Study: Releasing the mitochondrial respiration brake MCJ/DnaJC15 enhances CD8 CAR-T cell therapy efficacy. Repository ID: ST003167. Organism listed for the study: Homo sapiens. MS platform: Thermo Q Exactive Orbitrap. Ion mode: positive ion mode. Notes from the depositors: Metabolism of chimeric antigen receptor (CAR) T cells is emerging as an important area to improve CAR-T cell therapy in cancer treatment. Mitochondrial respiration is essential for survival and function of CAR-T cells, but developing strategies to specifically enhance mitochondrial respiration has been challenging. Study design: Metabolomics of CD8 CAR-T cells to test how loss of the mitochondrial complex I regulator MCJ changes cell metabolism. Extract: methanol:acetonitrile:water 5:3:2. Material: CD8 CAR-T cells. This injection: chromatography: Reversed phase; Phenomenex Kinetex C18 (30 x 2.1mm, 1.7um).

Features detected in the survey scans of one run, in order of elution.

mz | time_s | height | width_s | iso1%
156.966 | 2 | 1.2e4 | 5 | -
187.097 | 3 | 1.4e4 | 5 | -
199.097 | 3 | 1.5e4 | 3 | -
294.207 | 3 | 1.4e4 | 2 | -
140.107 | 4 | 1.4e4 | 4 | -
183.985 | 4 | 2.7e4 | 3 | -
202.107 | 4 | 1.5e4 | 4 | -
251.185 | 4 | 1.5e4 | 5 | -
143.082 | 4 | 1.4e4 | 3 | -
434.169 | 4 | 1.3e4 | 5 | -
229.143 | 4 | 1.3e4 | 3 | -
625.237 | 4 | 1.3e4 | 5 | -
105.070 | 4 | 1.2e4 | 3 | -
153.055 | 5 | 1.3e4 | 5 | -
171.101 | 5 | 3.9e4 | 4 | -
185.117 | 5 | 3.0e4 | 6 | -
340.212 | 5 | 1.5e4 | 3 | -
129.066 | 5 | 1.2e4 | 3 | -
265.180 | 5 | 1.2e4 | 2 | -
213.045 | 6 | 1.4e4 | 5 | -
115.039 | 6 | 1.2e4 | 3 | -
100.039 | 6 | 1.1e4 | 3 | -
181.159 | 7 | 1.5e4 | 5 | -
206.055 | 9 | 1.1e5 | 3 | -
173.078 | 9 | 9.7e4 | 3 | -
472.694 | 10 | 1.1e5 | 1 | -
166.934 | 10 | 9.8e4 | 2 | -
158.922 | 10 | 8.5e4 | 2 | -
311.983 | 11 | 9.3e4 | 1 | -
219.111 | 11 | 6.1e4 | 2 | -
278.880 | 11 | 8.7e4 | 1 | -
449.077 | 11 | 9.8e4 | 2 | -
512.780 | 11 | 9.5e4 | 1 | -
241.031 | 11 | 7.2e4 | 1 | -
334.052 | 11 | 6.9e4 | 2 | -
145.049 | 12 | 1.1e5 | 3 | -
338.902 | 12 | 1.0e5 | 2 | -
446.053 | 12 | 8.3e4 | 2 | -
251.888 | 12 | 7.5e4 | 2 | -
497.060 | 12 | 7.3e4 | 2 | -
